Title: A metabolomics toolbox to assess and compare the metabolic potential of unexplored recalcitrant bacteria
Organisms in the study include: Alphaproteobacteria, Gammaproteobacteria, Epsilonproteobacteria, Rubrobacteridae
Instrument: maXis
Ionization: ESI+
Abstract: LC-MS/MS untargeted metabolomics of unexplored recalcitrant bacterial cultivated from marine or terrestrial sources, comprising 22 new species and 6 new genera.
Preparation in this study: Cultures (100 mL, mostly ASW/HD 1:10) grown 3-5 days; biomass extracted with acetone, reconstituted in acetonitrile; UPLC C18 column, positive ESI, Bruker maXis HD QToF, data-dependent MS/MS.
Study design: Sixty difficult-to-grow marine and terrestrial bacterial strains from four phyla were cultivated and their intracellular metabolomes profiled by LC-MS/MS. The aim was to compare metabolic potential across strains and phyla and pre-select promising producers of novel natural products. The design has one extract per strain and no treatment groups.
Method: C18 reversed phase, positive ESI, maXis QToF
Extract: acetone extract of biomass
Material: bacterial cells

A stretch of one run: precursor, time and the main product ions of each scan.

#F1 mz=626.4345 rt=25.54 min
309.279(0.01) 626.436(1.00)

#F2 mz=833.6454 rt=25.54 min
226.951(0.01) 626.937(0.01) 833.646(1.00)

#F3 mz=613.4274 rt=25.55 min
309.279(0.03) 613.428(1.00)

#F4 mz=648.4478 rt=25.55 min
309.277(0.01) 310.284(0.01) 582.412(0.01) 613.428(0.05) 613.931(0.04) 614.430(0.02) 614.932(0.01) 648.448(1.00)

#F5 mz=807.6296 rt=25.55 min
226.953(0.02) 807.631(1.00)

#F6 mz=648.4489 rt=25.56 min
309.278(0.02) 310.283(0.01) 613.427(0.03) 613.929(0.02) 614.433(0.01) 614.935(0.01) 648.449(1.00)

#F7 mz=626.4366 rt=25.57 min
309.279(0.01) 626.436(1.00)

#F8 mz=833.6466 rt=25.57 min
226.953(0.01) 626.935(0.01) 833.647(1.00)

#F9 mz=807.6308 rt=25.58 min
226.952(0.02) 807.631(1.00)

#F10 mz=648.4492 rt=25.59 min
309.279(0.02) 310.283(0.01) 613.429(0.01) 613.930(0.01) 648.450(1.00)

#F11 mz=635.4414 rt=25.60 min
226.952(0.03) 309.279(0.04) 600.419(0.01) 600.922(0.01) 604.423(0.02) 604.922(0.01) 633.454(0.03) 635.441(1.00)

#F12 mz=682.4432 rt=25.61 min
613.429(0.06) 613.930(0.06) 648.450(1.00) 648.951(0.75) 649.452(0.32) 649.952(0.10)

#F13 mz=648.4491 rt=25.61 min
309.280(0.03) 310.283(0.01) 648.449(1.00)

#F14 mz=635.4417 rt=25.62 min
226.952(0.01) 283.264(0.01) 309.279(0.03) 310.282(0.01) 604.424(0.01) 633.455(0.02) 635.441(1.00)

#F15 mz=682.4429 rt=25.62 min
648.450(1.00) 648.951(0.76) 649.452(0.32) 649.953(0.09)

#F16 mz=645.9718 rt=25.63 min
69.069(0.05) 95.086(0.04) 265.252(0.07) 271.153(0.04) 309.279(1.00) 310.282(0.23) 613.429(0.05)

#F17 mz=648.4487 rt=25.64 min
309.280(0.03) 310.283(0.01) 648.450(1.00)

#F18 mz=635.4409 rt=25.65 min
226.952(0.01) 283.262(0.01) 309.279(0.02) 633.453(0.01) 635.441(1.00)

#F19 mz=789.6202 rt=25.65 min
635.440(0.01) 635.940(0.01) 648.451(0.02) 648.951(0.01) 662.382(0.01) 789.620(1.00)

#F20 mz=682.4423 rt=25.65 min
648.450(1.00) 648.951(0.75) 649.452(0.30) 649.953(0.10)

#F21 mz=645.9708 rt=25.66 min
69.070(0.05) 81.070(0.04) 83.085(0.05) 95.085(0.04) 265.254(0.06) 309.279(1.00) 310.283(0.20)

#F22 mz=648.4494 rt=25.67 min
309.279(0.03) 310.283(0.01) 648.450(1.00)

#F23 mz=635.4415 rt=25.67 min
226.951(0.01) 283.262(0.01) 309.279(0.02) 633.454(0.01) 635.441(1.00)

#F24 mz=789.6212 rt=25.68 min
635.439(0.01) 635.942(0.01) 648.448(0.01) 648.948(0.01) 789.621(1.00)

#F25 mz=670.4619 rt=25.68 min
309.278(0.02) 310.284(0.01) 604.423(0.01) 635.441(0.15) 635.943(0.12) 636.445(0.05) 636.943(0.01) 637.450(0.01) 670.462(1.00)

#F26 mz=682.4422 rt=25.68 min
648.449(1.00) 648.950(0.78) 649.452(0.31) 649.952(0.09)

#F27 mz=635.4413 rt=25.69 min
226.951(0.01) 283.264(0.01) 309.279(0.02) 633.454(0.01) 635.441(1.00)

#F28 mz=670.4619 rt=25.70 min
309.278(0.03) 310.283(0.01) 635.441(0.06) 635.943(0.04) 636.444(0.02) 670.462(1.00)

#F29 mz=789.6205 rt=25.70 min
635.441(0.01) 789.621(1.00)

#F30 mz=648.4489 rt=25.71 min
309.279(0.02) 310.282(0.01) 648.449(1.00)

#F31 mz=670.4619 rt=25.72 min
309.279(0.04) 310.282(0.01) 635.441(0.02) 635.941(0.01) 636.444(0.01) 670.461(1.00)

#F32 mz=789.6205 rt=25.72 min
635.441(0.01) 635.940(0.01) 670.464(0.01) 670.964(0.01) 789.620(1.00)

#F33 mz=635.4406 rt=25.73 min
226.951(0.01) 283.264(0.01) 309.279(0.01) 633.454(0.01) 635.441(1.00)

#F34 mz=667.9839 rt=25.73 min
69.069(0.06) 83.085(0.05) 95.086(0.04) 309.279(1.00) 310.282(0.21) 635.441(0.14) 635.942(0.10)

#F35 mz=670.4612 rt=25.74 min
309.279(0.05) 310.282(0.01) 670.461(1.00)

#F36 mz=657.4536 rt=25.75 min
283.264(0.01) 309.279(0.03) 617.452(0.01) 622.433(0.01) 622.937(0.01) 626.436(0.01) 626.937(0.01) 657.454(1.00)

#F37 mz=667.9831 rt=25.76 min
95.085(0.05) 265.252(0.04) 309.279(1.00) 310.283(0.22)

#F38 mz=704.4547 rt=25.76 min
670.462(1.00) 670.964(0.81) 671.465(0.34) 671.966(0.10)

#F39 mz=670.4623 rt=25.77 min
309.279(0.05) 310.283(0.01) 670.462(1.00)

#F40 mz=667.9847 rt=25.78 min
69.070(0.05) 81.070(0.04) 83.085(0.05) 95.086(0.05) 265.252(0.04) 309.279(1.00) 310.282(0.23)

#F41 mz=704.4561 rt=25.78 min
670.462(1.00) 670.964(0.80) 671.466(0.33) 671.967(0.11)

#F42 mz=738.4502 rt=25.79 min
670.462(1.00) 670.963(0.84) 671.464(0.35) 671.968(0.10)

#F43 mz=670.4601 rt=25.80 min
309.279(0.05) 310.283(0.01) 670.462(1.00)

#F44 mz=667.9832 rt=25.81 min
95.085(0.04) 309.279(1.00) 310.282(0.23) 311.286(0.04)

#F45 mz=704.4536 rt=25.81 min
670.463(1.00) 670.964(0.81) 671.466(0.34) 671.967(0.11)

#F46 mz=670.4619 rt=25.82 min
309.280(0.05) 310.282(0.01) 670.462(1.00)

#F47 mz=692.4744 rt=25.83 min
309.279(0.04) 657.456(0.35) 657.957(0.28) 658.457(0.12) 658.957(0.03) 690.000(0.02) 692.475(1.00)

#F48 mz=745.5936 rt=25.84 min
657.451(0.03) 745.595(1.00)

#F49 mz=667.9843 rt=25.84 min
69.069(0.04) 83.085(0.05) 95.085(0.04) 309.279(1.00) 310.283(0.22)

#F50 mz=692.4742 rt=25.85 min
309.279(0.03) 310.284(0.01) 657.454(0.10) 657.956(0.07) 658.457(0.03) 658.958(0.01) 689.999(0.01) 690.494(0.01) 692.475(1.00)

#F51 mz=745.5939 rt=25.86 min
657.456(0.01) 692.477(0.01) 692.979(0.01) 745.595(1.00)

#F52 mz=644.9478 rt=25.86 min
283.263(0.02) 309.279(0.11) 310.283(0.03) 644.948(1.00)

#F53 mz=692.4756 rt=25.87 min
309.279(0.05) 310.283(0.02) 657.454(0.03) 657.957(0.02) 658.458(0.01) 692.476(1.00)

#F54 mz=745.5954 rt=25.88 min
692.473(0.02) 692.975(0.02) 745.595(1.00)

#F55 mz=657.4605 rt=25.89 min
283.262(0.02) 309.280(0.02) 310.284(0.01) 560.439(0.01) 657.454(1.00)

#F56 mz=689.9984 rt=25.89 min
95.085(0.05) 265.252(0.04) 309.279(1.00) 310.282(0.23) 657.453(0.12) 657.955(0.09) 658.455(0.05) 689.998(0.06)

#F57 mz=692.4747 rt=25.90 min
309.280(0.07) 310.283(0.02) 657.454(0.01) 692.475(1.00)

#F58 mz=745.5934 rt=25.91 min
644.945(0.01) 679.466(0.01) 679.970(0.01) 692.475(0.04) 692.976(0.03) 693.477(0.01) 745.593(1.00)

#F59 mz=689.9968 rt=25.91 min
309.279(1.00) 310.282(0.21) 657.453(0.05) 689.999(0.05)

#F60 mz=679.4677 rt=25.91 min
283.264(0.03) 309.280(0.03) 310.283(0.01) 644.446(0.01) 644.946(0.01) 648.446(0.02) 648.950(0.02) 677.478(0.02) 679.467(1.00)

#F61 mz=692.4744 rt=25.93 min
309.279(0.07) 310.283(0.02) 692.475(1.00)

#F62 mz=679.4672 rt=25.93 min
283.264(0.02) 309.279(0.03) 310.284(0.01) 644.444(0.01) 648.444(0.01) 677.479(0.01) 679.467(1.00)

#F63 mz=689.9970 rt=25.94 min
81.070(0.04) 309.279(1.00) 310.283(0.23)

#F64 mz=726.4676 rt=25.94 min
658.407(0.10) 662.378(0.10) 680.388(0.06) 692.475(1.00) 692.977(0.85) 693.478(0.34) 693.979(0.12)

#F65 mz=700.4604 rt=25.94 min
226.951(0.04) 309.279(0.03) 658.408(0.19) 659.413(0.06) 670.462(0.10) 700.463(1.00)

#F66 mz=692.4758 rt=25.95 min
309.279(0.07) 310.283(0.02) 692.475(1.00)

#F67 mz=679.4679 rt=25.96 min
283.263(0.03) 284.267(0.01) 309.279(0.03) 310.282(0.01) 677.479(0.01) 679.467(1.00)

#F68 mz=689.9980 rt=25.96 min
69.070(0.05) 309.279(1.00) 310.282(0.22)

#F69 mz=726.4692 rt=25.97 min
658.407(0.10) 662.379(0.09) 680.389(0.05) 692.475(1.00) 692.977(0.77) 693.478(0.36) 693.980(0.12)

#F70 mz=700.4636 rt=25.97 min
226.952(0.04) 309.279(0.03) 362.926(0.02) 658.406(0.16) 659.413(0.06) 670.462(0.09) 700.462(1.00)

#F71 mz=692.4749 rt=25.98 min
309.279(0.07) 310.283(0.02) 692.475(1.00)

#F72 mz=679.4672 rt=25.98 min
283.263(0.02) 284.266(0.01) 309.279(0.03) 310.283(0.01) 677.480(0.01) 679.467(1.00)

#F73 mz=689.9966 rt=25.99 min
69.069(0.04) 309.279(1.00) 310.282(0.25)

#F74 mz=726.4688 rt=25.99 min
658.407(0.12) 659.412(0.05) 662.379(0.10) 663.382(0.05) 680.390(0.08) 692.475(1.00) 692.977(0.86) 693.478(0.37) 693.980(0.10)

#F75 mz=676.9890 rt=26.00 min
81.070(0.08) 283.263(1.00) 284.267(0.24) 309.279(0.92) 310.281(0.19) 676.988(0.06)

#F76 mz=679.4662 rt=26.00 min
283.263(0.03) 284.267(0.01) 309.279(0.03) 310.282(0.01) 677.482(0.01) 679.468(1.00)

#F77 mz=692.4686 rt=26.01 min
309.279(0.06) 310.282(0.02) 692.475(1.00)

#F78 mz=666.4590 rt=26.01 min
283.264(0.04) 309.279(0.18) 310.282(0.05) 645.905(0.02) 664.467(0.04) 666.460(1.00)

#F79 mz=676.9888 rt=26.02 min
95.085(0.08) 271.151(0.06) 283.263(1.00) 284.267(0.13) 309.279(0.78) 310.282(0.20) 676.989(0.08)

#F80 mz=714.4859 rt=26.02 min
309.278(0.04) 310.280(0.01) 679.468(0.32) 679.970(0.26) 680.469(0.11) 680.973(0.03) 714.488(1.00)

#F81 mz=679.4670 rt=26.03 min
283.263(0.03) 284.267(0.01) 309.279(0.03) 310.283(0.01) 677.482(0.01) 679.467(1.00)

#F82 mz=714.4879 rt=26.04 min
309.279(0.04) 310.282(0.01) 679.467(0.10) 679.968(0.09) 680.470(0.04) 680.973(0.01) 712.515(0.01) 714.488(1.00)

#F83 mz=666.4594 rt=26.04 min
283.264(0.04) 309.279(0.09) 310.280(0.01) 311.293(0.01) 664.468(0.03) 666.460(1.00)

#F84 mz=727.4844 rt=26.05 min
148.925(0.02) 658.407(0.32) 659.410(0.12) 660.409(0.04) 662.380(0.26) 663.381(0.11) 664.384(0.03) 680.389(0.10) 681.392(0.04) 692.475(0.50) 692.977(0.44) 693.478(0.21) 693.979(0.06) 727.482(1.00)

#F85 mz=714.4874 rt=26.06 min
309.279(0.05) 310.281(0.02) 679.467(0.03) 679.969(0.03) 680.469(0.01) 712.509(0.01) 714.488(1.00)

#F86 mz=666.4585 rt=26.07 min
283.264(0.05) 309.279(0.04) 664.467(0.03) 666.459(1.00)

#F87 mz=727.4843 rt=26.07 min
148.925(0.03) 658.408(0.28) 659.412(0.12) 660.406(0.03) 662.378(0.25) 663.381(0.09) 664.381(0.03) 680.390(0.08) 681.395(0.03) 692.474(0.21) 692.976(0.21) 693.479(0.13) 693.977(0.04) 727.481(1.00)

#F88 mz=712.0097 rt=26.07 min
69.070(0.05) 83.085(0.04) 309.279(1.00) 310.283(0.25) 679.467(0.15) 679.970(0.10) 712.011(0.08)

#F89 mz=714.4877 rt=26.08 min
309.279(0.06) 310.282(0.02) 679.466(0.01) 714.488(1.00)

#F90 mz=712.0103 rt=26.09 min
83.085(0.04) 309.279(1.00) 310.282(0.22) 679.466(0.04) 679.969(0.04) 712.010(0.04)

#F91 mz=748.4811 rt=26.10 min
714.488(1.00) 714.990(0.90) 715.492(0.39) 715.994(0.13) 746.596(0.06)
